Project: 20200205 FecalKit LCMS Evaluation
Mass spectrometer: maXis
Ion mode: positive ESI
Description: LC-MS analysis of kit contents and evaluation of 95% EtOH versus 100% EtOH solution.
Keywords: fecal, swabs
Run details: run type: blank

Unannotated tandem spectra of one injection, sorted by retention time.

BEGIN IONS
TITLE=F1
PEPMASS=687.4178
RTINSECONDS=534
164.0568 3
216.9003 3
224.0480 3
247.0782 3
253.0876 3
315.0544 3
351.1259 4
417.8787 4
441.2292 3
684.5594 4
685.3620 5
685.4380 11
685.5563 4
687.4192 100
END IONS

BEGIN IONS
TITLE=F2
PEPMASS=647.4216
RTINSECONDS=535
122.0695 12
123.0263 14
150.9748 12
207.0809 14
267.1598 15
329.1563 12
346.1521 13
367.0970 17
452.1105 13
483.1871 19
535.3000 14
644.5220 14
645.4481 15
647.4220 100
END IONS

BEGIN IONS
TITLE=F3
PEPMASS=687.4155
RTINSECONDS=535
112.8669 6
123.0538 5
169.0358 5
184.8706 6
190.9570 5
191.0071 6
459.2187 6
675.6042 6
684.4940 7
685.1039 5
685.3626 8
685.4294 9
685.5459 6
687.4205 100
END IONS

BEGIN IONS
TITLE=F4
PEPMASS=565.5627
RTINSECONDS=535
171.0424 16
184.8671 16
205.0374 16
237.0958 15
281.2837 17
282.2675 100
283.2696 28
299.2941 18
310.2991 93
514.4031 15
562.3321 16
563.2626 18
563.3826 18
565.5650 83
END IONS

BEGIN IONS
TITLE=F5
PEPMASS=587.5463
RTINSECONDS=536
80.9161 19
156.0798 10
209.0669 10
247.9709 10
307.1286 9
321.1562 8
321.8620 9
341.9736 10
343.1884 9
418.9838 9
585.2922 13
585.3286 11
585.4808 13
587.5530 100
END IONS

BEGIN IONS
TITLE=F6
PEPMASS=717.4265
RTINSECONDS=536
320.1520 7
335.1357 6
402.2904 7
416.2998 8
424.1519 8
482.2469 6
593.2123 7
669.4140 12
670.4077 47
671.4321 17
672.4278 17
715.3270 11
715.5920 7
717.4266 100
END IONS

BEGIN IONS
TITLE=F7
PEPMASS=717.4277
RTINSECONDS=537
387.2608 6
441.2049 6
459.2475 7
481.2597 7
497.2715 7
549.1264 7
633.3582 5
669.4115 17
670.4062 28
671.4050 8
702.4192 6
714.4102 8
715.5677 7
717.4274 100
END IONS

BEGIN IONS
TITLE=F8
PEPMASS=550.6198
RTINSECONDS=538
96.8894 3
138.8792 3
237.0911 4
241.0864 4
293.1264 3
298.3318 10
299.3405 3
345.1220 3
381.1768 4
409.2332 3
478.3702 3
494.0007 3
548.4727 3
550.6260 100
END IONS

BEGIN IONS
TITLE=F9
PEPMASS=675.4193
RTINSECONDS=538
80.9169 26
181.0697 12
189.1470 13
191.0094 19
321.1694 16
353.1761 13
379.1152 13
410.2316 13
419.2689 14
468.0023 15
631.9954 18
673.3734 26
673.5580 13
675.4257 100
END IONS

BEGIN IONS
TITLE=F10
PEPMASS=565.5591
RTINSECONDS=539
82.9153 15
107.9351 12
168.9658 13
213.0893 12
282.2670 47
310.3000 100
341.1487 16
349.1860 12
403.1530 13
505.3416 15
516.4170 13
563.3656 13
563.4029 14
565.5652 61
END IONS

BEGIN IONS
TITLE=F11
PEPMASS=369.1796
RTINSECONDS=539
121.0365 21
179.0827 18
181.0614 14
183.0416 11
184.8686 20
197.0582 13
223.0739 11
271.1039 13
279.1440 16
301.1897 12
309.1237 12
367.1953 21
367.2495 17
369.1802 100
END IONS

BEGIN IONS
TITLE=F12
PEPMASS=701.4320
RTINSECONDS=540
118.9799 15
177.0690 26
195.0803 18
225.0222 19
267.1026 13
281.0492 14
355.0587 14
362.9297 15
646.3548 13
698.9740 16
699.3402 19
699.5026 16
699.5635 13
701.4326 100
END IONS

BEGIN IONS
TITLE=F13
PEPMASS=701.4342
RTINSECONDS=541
123.0161 9
193.1192 8
216.9069 8
221.1003 8
242.8276 10
284.8127 8
290.0053 8
341.1436 8
373.0943 9
474.9436 8
584.9518 8
645.3740 9
699.3531 12
701.4326 100
END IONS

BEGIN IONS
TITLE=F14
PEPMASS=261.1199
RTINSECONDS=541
97.0345 11
143.0221 9
148.0096 7
178.0888 8
180.8463 5
201.0295 7
205.0377 6
208.8954 6
219.1188 9
221.0643 6
244.2104 7
261.1164 100
END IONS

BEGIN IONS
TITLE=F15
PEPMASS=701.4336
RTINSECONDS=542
184.8683 2
196.8417 1
221.0605 2
251.1126 2
329.1442 2
369.1758 2
421.0419 2
501.2458 2
603.5520 1
694.9888 2
698.3782 2
699.3383 3
699.6376 2
701.4302 100
END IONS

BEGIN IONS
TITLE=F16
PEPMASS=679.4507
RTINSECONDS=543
87.0159 20
327.0631 21
339.0581 17
381.1133 23
383.1380 50
437.1855 23
439.2008 20
493.2467 41
549.3090 35
550.3105 24
605.3662 21
606.3829 17
661.4362 18
679.4410 100
END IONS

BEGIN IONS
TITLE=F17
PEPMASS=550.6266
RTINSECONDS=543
90.9463 2
121.0381 2
123.0144 3
181.0602 2
295.1526 2
298.3365 10
299.3405 4
311.0240 2
381.2303 2
383.1720 2
387.0819 2
489.2993 2
548.6119 2
550.6268 100
END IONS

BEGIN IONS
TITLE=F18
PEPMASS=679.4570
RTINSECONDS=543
251.0300 15
381.1209 30
383.1334 22
400.7255 15
437.1774 23
439.2027 23
511.2529 34
512.2542 21
567.3415 16
606.3808 23
623.3924 25
624.4112 26
677.5002 16
679.4530 100
END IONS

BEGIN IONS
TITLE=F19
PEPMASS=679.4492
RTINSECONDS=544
80.9165 23
123.0165 18
383.1364 18
395.1957 17
425.1848 17
439.1881 33
495.2688 21
511.2601 31
533.5402 18
550.3047 19
567.3209 25
661.4335 17
677.3975 20
679.4536 100
END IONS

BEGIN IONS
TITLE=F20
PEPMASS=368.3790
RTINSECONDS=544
80.9165 15
80.9998 11
114.0373 10
123.0145 22
183.0387 17
208.0905 11
209.0566 15
237.0928 13
306.2824 10
309.1498 12
311.1331 18
366.1216 12
366.3635 19
368.3802 100
END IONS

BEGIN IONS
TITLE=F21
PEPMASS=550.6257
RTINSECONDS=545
123.0153 2
123.0917 2
163.0512 2
268.2838 2
297.3223 2
298.3358 10
299.3381 2
323.1307 2
381.1753 2
405.0973 2
493.2975 4
500.8708 2
548.5230 2
550.6263 100
END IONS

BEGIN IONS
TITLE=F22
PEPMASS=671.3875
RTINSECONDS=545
123.0890 10
197.0607 14
223.0518 12
264.2690 11
310.9490 10
329.1461 26
338.8835 11
341.1456 13
384.2307 10
449.2075 15
500.2468 10
668.3312 19
669.3451 12
671.3811 100
END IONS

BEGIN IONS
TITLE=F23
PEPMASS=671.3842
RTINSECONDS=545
123.0192 9
179.0447 6
249.1014 5
256.1072 5
269.1281 8
365.2230 4
407.2979 5
491.2173 7
503.2730 6
559.5088 5
668.5335 6
669.3987 6
669.4708 7
671.3839 100
END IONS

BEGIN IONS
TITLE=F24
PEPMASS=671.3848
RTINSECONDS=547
132.9607 8
250.1665 8
263.1033 8
303.0910 8
335.8311 14
353.1491 14
376.1994 9
385.1797 9
431.0842 11
450.3773 9
460.6934 9
558.8533 8
668.5411 9
671.3878 100
END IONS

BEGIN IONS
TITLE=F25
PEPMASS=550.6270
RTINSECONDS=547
80.9180 3
82.9802 2
121.0728 3
149.0719 2
179.0490 2
221.0591 2
271.0993 4
288.8228 2
298.3314 9
299.3392 4
375.3246 2
465.9743 2
547.4249 2
550.6264 100
END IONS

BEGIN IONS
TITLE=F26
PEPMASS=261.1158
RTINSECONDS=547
110.0316 4
162.1126 3
188.8817 11
203.0077 6
205.0294 4
222.0599 4
227.0110 5
261.1162 100
END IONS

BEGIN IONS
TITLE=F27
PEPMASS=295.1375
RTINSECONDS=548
107.9415 8
123.0134 11
158.9405 23
179.0853 11
195.0836 12
235.1169 10
236.1283 9
237.0531 10
237.0941 34
254.2663 8
279.1416 10
293.1219 13
293.1926 17
295.1383 100
END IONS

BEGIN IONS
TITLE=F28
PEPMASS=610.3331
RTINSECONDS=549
251.1441 46
254.8109 44
273.0524 51
309.1496 72
351.1982 56
354.1901 55
358.1702 47
409.2134 44
441.2024 43
453.2079 64
587.9926 56
607.3475 75
608.3256 47
610.3395 100
END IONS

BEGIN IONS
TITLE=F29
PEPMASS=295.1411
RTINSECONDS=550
80.9161 10
90.9477 18
123.0125 28
158.9402 20
181.0574 11
195.0779 12
221.0986 11
235.1139 17
237.0935 17
254.2691 15
293.1225 20
293.1547 9
293.1931 15
295.1379 100
END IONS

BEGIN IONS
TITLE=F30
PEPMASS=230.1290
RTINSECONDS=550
85.0698 10
86.0683 10
107.0309 10
148.0603 38
148.9433 10
182.8703 6
184.8693 17
189.0919 6
190.0815 9
202.8828 8
211.1067 13
228.1380 9
230.1255 100
END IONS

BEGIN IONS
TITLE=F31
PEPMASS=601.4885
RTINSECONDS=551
107.9368 19
123.0157 22
164.9606 35
165.9637 27
178.9809 61
179.9813 26
194.9792 34
210.9772 25
214.9702 22
297.1211 22
353.1799 21
599.2915 28
599.3285 24
601.4872 100
END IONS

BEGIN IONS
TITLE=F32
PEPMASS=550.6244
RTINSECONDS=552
82.9143 3
141.0314 2
164.9888 2
169.0291 2
207.0135 2
298.3352 11
299.3390 5
317.0520 2
317.1799 2
335.2513 2
389.2964 2
463.2226 2
506.6917 2
550.6270 100
END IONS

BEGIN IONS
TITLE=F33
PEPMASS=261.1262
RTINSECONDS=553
80.9147 100
97.0363 44
107.0623 48
132.9621 39
138.0768 40
172.0647 44
194.9586 44
END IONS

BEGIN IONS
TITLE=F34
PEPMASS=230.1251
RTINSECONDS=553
148.0679 20
168.9680 9
185.8683 5
188.8907 7
189.0957 8
211.1141 13
212.1105 7
214.1096 9
216.0050 12
228.2514 8
230.1245 100
END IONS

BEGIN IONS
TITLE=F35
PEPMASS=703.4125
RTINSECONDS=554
123.0179 15
193.0723 19
228.1312 17
361.2269 18
439.2081 15
495.2519 13
551.3287 15
643.5805 13
663.4557 16
671.3795 99
672.3859 67
673.3555 13
701.4321 33
703.4203 100
END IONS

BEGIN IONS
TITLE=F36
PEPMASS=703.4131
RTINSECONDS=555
123.0938 7
129.0728 7
177.0676 7
226.9295 7
327.1000 9
359.0197 8
439.2021 7
631.3131 9
671.3841 85
672.3915 39
685.3946 8
686.3916 14
701.4175 14
703.4123 100
END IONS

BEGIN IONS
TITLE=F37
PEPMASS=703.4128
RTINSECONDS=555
80.9145 15
123.0913 10
179.0484 9
237.0947 12
483.2233 18
645.3718 15
646.3779 14
671.3889 86
672.3896 24
673.3761 18
681.2985 10
685.4071 10
701.4297 24
703.4116 100
END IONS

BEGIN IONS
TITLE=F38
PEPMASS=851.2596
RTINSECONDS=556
147.0466 22
149.0208 28
225.0249 23
266.9842 43
281.0365 37
284.9962 35
297.0675 25
299.0457 37
341.0049 28
355.0612 100
356.0636 53
371.0955 80
445.1125 25
446.1191 22
END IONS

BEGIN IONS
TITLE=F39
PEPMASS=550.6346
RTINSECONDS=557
111.0546 13
216.9101 11
278.9292 11
285.0466 12
298.3335 100
298.9868 16
351.1699 17
371.1538 13
375.1229 11
383.1244 18
449.4311 13
506.9296 13
547.3677 16
547.4094 20
END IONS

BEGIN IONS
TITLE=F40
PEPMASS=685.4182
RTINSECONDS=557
123.0157 89
167.0500 46
178.0827 60
221.1067 52
226.9350 44
280.0813 42
342.1523 60
360.1205 51
381.1802 41
391.8088 54
457.2599 46
625.5196 49
631.3309 43
683.3672 100
END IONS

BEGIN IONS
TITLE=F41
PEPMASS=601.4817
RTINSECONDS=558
164.9617 29
178.9795 64
179.9782 24
180.9614 14
181.0659 16
194.9777 42
210.9668 18
228.9810 14
293.1334 19
329.1461 14
455.0602 15
599.3422 20
599.5312 27
601.4890 100
END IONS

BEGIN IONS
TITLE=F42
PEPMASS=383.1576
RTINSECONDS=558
121.0732 19
123.0150 34
177.0672 28
179.0769 14
193.0572 18
226.9347 13
267.1097 24
293.1212 18
306.2437 14
323.1355 25
323.1693 23
325.1482 21
381.1809 100
383.1599 46
END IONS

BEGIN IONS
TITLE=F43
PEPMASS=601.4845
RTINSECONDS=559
152.0391 7
164.9621 23
178.9809 31
179.9814 10
194.9765 21
207.0788 9
263.0841 10
267.0748 9
267.1095 8
311.1363 9
333.1933 7
365.1759 8
599.3105 9
601.4853 100
END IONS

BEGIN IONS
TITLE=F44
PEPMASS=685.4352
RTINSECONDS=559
197.0541 21
235.1121 13
246.0292 13
271.1021 13
295.1024 12
307.1445 13
311.1314 17
324.0984 12
382.2020 13
515.7189 13
547.2654 12
556.7570 13
683.5164 16
685.4326 100
END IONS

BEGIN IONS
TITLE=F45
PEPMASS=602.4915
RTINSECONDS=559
97.0354 17
124.0604 20
164.9628 32
178.9812 51
180.9597 43
194.9799 31
196.9888 16
216.9019 14
263.0835 23
339.1347 13
599.3105 17
599.5353 30
600.3297 14
602.4902 100
END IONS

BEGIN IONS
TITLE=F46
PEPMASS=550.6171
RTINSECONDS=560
78.9448 21
183.0537 23
206.8795 24
251.0850 23
251.1077 25
295.1032 24
298.3368 100
299.3362 48
306.1607 21
381.1475 29
381.1796 23
492.9630 20
534.7872 25
547.1703 19
END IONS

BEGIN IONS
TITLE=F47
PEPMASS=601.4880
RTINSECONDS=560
80.9173 13
164.9646 18
178.9813 59
179.9803 21
180.9783 14
181.9603 11
194.9789 18
207.0573 8
265.0615 9
267.0947 9
281.0962 8
599.3425 15
599.5381 9
601.4852 100
END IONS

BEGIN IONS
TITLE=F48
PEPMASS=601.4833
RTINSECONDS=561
123.0164 8
164.9642 21
178.9823 41
194.9764 25
197.0613 7
198.9725 9
210.9756 8
228.9867 9
267.0721 8
313.1612 9
599.2890 12
599.3490 11
599.5328 26
601.4824 100
END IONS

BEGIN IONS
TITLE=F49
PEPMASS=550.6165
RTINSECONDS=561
80.9151 14
109.0326 15
205.0666 18
261.0975 14
267.1024 16
271.1097 19
277.0994 18
298.3345 100
299.3386 28
321.1209 30
349.1526 13
423.1970 16
434.2250 17
502.2464 13
END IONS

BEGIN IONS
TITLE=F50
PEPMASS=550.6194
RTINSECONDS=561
123.0166 2
124.0617 1
163.0523 2
191.0821 2
192.1607 1
216.9068 1
298.3373 9
299.3394 2
323.1742 1
383.1540 1
383.2100 1
525.2711 1
548.6080 2
550.6267 100
END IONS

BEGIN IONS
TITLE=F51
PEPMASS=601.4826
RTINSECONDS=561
164.9645 40
165.9624 16
177.0714 15
178.9810 81
179.9798 21
180.9601 25
194.9749 45
196.9717 13
211.0750 13
237.0973 13
265.0612 13
313.1508 13
599.5327 46
601.4875 100
END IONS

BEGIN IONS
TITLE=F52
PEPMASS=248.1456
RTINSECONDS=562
80.9166 10
124.0613 100
125.0671 4
148.0647 4
189.0921 2
206.1214 4
END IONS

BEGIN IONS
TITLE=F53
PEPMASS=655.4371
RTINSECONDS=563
237.0893 7
253.0972 7
341.1438 9
404.1746 6
433.8927 6
445.2589 15
452.9646 6
460.2866 21
461.2945 19
485.2329 7
486.1573 6
653.3165 11
653.3653 16
655.4363 100
END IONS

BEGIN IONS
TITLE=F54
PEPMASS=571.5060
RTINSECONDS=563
80.9159 22
90.9477 13
134.9751 17
153.0605 13
254.0929 19
261.0764 12
271.1043 15
279.1011 13
285.0497 14
351.1921 14
569.2640 39
569.4861 12
569.6341 12
571.4981 100
END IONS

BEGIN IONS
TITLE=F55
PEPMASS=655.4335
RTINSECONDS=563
124.0585 2
181.0653 5
196.8515 2
311.1369 3
355.1766 3
403.2143 3
417.2288 3
443.2851 2
445.2669 19
446.2705 10
460.2899 17
461.2942 12
653.3060 6
655.4349 100
END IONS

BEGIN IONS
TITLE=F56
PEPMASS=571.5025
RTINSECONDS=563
80.9151 13
231.0452 11
237.1007 9
263.1130 13
288.1387 8
311.1357 9
351.1764 9
399.1902 11
407.0814 9
511.3519 9
569.2498 11
569.2858 13
569.3243 12
571.4992 100
END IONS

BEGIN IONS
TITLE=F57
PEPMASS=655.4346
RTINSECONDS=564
123.0127 3
209.0607 2
329.1499 3
337.1491 3
341.1562 3
418.2527 3
443.2734 4
445.2694 24
446.2722 6
460.2877 29
461.2924 12
492.1232 3
653.3494 4
655.4335 100
END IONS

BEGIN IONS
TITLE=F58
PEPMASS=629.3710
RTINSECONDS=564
124.0599 24
126.9487 9
145.0242 11
149.0747 15
175.0235 10
195.0798 11
253.1211 10
259.1114 16
369.1857 12
439.1890 10
534.2330 15
586.0072 10
627.5064 13
629.3706 100
END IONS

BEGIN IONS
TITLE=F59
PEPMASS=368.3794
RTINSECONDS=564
106.9817 8
116.0774 12
123.0156 17
124.0574 8
137.0346 8
153.0322 6
181.0614 8
182.0737 7
193.0703 8
198.0671 6
225.0590 8
279.1484 6
311.1328 13
368.3798 100
END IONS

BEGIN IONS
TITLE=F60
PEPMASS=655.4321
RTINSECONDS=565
180.0645 4
181.0565 5
211.0837 4
297.1180 5
305.0881 5
325.1678 5
417.2355 4
445.2639 31
446.2623 6
460.2932 34
461.2980 6
652.3770 6
653.5169 5
655.4370 100
END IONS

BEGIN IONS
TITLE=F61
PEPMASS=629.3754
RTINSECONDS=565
123.0160 29
137.0330 12
227.0124 13
307.1913 13
345.1216 19
372.1313 12
385.2185 11
390.1962 12
476.4354 13
476.9180 15
507.4078 11
571.4993 15
627.3158 18
629.3771 100
END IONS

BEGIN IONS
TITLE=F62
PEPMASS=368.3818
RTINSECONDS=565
80.9161 15
123.0153 19
125.0677 10
137.0323 20
181.0638 27
184.8693 10
198.0961 9
207.0197 11
209.0594 24
237.0979 11
293.1263 11
309.1575 15
312.0423 10
368.3792 100
END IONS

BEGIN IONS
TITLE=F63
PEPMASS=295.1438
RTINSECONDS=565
123.0176 9
124.9993 12
125.0800 9
137.0313 9
139.0492 12
158.9435 13
179.0864 10
196.0785 11
237.0937 36
238.0943 26
279.0744 11
293.1244 50
293.1544 18
295.1403 100
END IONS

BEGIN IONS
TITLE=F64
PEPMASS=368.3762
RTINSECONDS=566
80.9169 19
123.0172 10
124.9900 11
184.8702 10
209.0532 10
237.0955 31
253.0905 15
255.1055 16
299.1473 10
301.1034 9
306.1623 10
307.0516 14
309.1651 12
368.3784 100
END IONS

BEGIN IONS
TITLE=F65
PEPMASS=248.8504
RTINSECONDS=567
80.9162 12
82.9128 6
90.9435 2
124.0602 100
125.0651 10
148.0638 7
149.0718 2
165.0933 4
204.0631 3
247.1078 2
247.1496 15
END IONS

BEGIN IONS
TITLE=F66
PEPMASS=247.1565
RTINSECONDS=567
80.9160 5
107.0342 3
124.0613 100
125.0638 11
148.0653 3
189.0906 3
206.1247 4
247.1532 11
END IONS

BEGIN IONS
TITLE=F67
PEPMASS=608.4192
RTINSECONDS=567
80.9139 100
113.0448 77
123.0141 87
205.0304 75
248.1464 74
261.1310 86
265.1361 77
319.1764 84
357.1950 77
373.0454 74
383.1914 86
449.1915 75
605.2571 96
605.4380 75
END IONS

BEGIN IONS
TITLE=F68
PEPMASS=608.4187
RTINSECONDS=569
148.9599 19
155.0478 30
165.0303 17
193.1738 18
198.9730 22
209.0590 28
250.1401 24
251.1134 19
307.2105 17
438.2953 19
573.3740 21
605.3933 24
605.4393 24
608.4219 100
END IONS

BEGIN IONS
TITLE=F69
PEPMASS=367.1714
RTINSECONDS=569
80.9167 40
97.0707 24
107.9431 21
123.0157 100
125.0369 21
181.0596 21
195.0870 43
221.0964 23
237.0920 48
251.1049 22
307.1472 28
312.1436 22
365.1436 47
365.1957 26
END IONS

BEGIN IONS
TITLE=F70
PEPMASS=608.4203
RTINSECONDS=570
158.9401 5
179.1274 5
210.0682 8
217.0925 5
223.0801 14
265.0869 10
292.0844 5
313.1545 6
379.1608 6
549.3166 5
605.3663 9
605.4485 8
606.3283 7
608.4176 100
END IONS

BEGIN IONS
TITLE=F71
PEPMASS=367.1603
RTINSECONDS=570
123.0165 21
123.0527 11
124.0216 15
124.0583 18
179.0471 13
179.0832 11
191.0075 14
191.0526 12
237.0966 18
251.0868 13
307.1739 15
365.1441 19
365.1882 35
367.1612 100
END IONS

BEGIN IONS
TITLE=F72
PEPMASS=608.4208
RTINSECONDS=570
123.0154 4
139.0129 5
197.0970 3
245.0579 4
295.1033 4
307.1085 3
307.1363 5
333.1114 4
443.2293 4
471.2226 3
605.3453 4
605.4462 6
606.4332 4
608.4224 100
END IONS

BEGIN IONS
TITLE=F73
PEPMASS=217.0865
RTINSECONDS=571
80.9159 20
82.9166 13
90.9467 4
175.0816 4
182.1093 3
198.1309 4
217.0863 100
END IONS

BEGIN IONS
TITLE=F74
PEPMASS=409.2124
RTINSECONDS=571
123.0209 29
137.0309 13
169.0805 12
193.0668 21
216.9052 16
251.0762 13
337.1526 18
347.1747 16
349.1468 18
349.1925 13
407.1582 31
407.1907 65
407.2302 49
409.2128 100
END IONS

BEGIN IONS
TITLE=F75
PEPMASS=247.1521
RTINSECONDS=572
107.0324 3
124.0605 100
125.0627 10
148.0634 12
165.0925 5
189.0974 3
206.1216 7
247.1517 13
END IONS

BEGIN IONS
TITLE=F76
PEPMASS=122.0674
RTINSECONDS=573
120.0543 1
122.0702 100
END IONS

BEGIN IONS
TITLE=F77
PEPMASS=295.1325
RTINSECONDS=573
90.9467 70
123.0173 38
137.0346 41
158.9425 55
179.0426 56
191.0631 28
195.0778 100
221.0960 30
226.9331 38
235.1133 45
237.0925 76
293.1229 45
293.1557 57
293.1938 32
END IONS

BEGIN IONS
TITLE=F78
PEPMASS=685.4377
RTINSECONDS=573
209.0608 9
223.0762 11
286.9606 6
295.0962 7
341.1440 10
341.1762 10
387.1879 7
501.1604 7
669.9028 6
682.3178 7
682.7314 7
683.5448 6
683.6508 7
685.4386 100
END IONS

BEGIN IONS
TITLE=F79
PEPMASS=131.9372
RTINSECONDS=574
86.0654 21
90.8742 5
103.9282 9
121.9405 95
122.9401 5
131.9368 100
END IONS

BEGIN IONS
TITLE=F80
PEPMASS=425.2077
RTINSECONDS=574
123.0537 18
163.0438 12
177.0673 18
180.9720 12
183.0387 16
193.0648 12
251.1061 16
253.0882 19
295.1357 21
351.1652 12
363.2022 14
422.9684 15
423.1993 47
425.2073 100
END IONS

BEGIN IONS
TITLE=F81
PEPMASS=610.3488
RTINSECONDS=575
150.1275 16
181.0702 30
184.9577 20
251.1071 31
283.0654 19
294.1425 18
297.1102 19
322.1907 17
337.1576 22
353.1985 18
439.1264 22
443.1644 20
607.3316 23
610.3421 100
END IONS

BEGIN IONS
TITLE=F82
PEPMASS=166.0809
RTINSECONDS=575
80.9162 6
84.0108 8
84.9315 5
124.0625 100
125.0380 4
125.0520 10
126.0416 6
END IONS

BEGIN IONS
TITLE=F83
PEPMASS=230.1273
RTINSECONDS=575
113.0345 2
131.0331 6
148.0634 17
149.0555 5
169.1032 4
170.9421 4
176.9845 6
184.9585 3
186.9738 4
189.0909 4
230.1248 100
END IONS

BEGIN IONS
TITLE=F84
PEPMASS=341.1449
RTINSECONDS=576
80.9188 27
123.0161 13
130.0900 12
193.0619 13
208.0556 12
227.0722 15
281.1237 12
283.1028 27
322.3057 17
339.1373 27
339.1675 34
339.2015 19
339.3389 100
341.1440 89
END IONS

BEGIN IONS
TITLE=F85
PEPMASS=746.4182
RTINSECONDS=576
115.0860 16
150.0526 15
211.0242 19
224.0467 15
277.0925 17
313.1565 20
327.1288 15
385.1119 18
525.2184 19
743.2198 16
743.6133 30
743.7172 23
744.6336 18
746.4209 100
END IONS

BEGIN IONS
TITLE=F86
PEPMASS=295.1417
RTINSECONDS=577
85.0733 6
90.9480 13
107.0490 6
123.0147 8
158.9404 6
179.0075 6
179.0494 10
195.0780 6
226.9400 10
237.0921 7
256.9537 5
259.0725 6
293.1523 9
295.1392 100
END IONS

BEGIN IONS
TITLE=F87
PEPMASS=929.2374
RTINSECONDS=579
218.9070 10
266.9865 24
269.1176 11
300.0475 9
355.0585 23
356.0700 18
371.0891 23
372.0936 10
430.0809 17
431.0893 12
926.2645 10
926.3912 11
927.2701 9
929.2336 100
END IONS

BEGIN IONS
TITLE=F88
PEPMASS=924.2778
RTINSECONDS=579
223.0465 20
250.9662 18
281.0334 22
282.0425 40
299.0504 17
341.0061 34
342.0125 18
355.0618 100
356.0538 17
371.0934 34
429.0729 20
429.1013 17
445.1138 24
446.1224 18
END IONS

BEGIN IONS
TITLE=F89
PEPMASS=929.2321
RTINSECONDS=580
281.0388 13
282.0373 13
283.0342 8
301.0504 7
355.0626 8
356.0575 6
356.0738 7
359.0204 7
371.0929 15
372.0883 7
373.0927 17
926.2732 8
927.2764 7
929.2335 100
END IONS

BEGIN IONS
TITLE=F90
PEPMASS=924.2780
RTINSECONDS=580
207.0137 43
223.0458 44
266.9818 80
281.0425 38
341.0011 52
355.0599 79
356.0636 69
357.0565 84
371.0914 100
372.0899 41
373.0844 41
429.0814 67
430.0873 37
445.1147 42
END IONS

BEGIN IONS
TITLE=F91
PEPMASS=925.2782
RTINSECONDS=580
223.0484 28
266.9852 25
281.0331 37
299.0519 36
300.0543 34
355.0581 100
371.0930 58
429.0829 65
430.0817 28
445.1179 60
446.1201 26
447.1097 27
519.1332 27
925.2762 29
END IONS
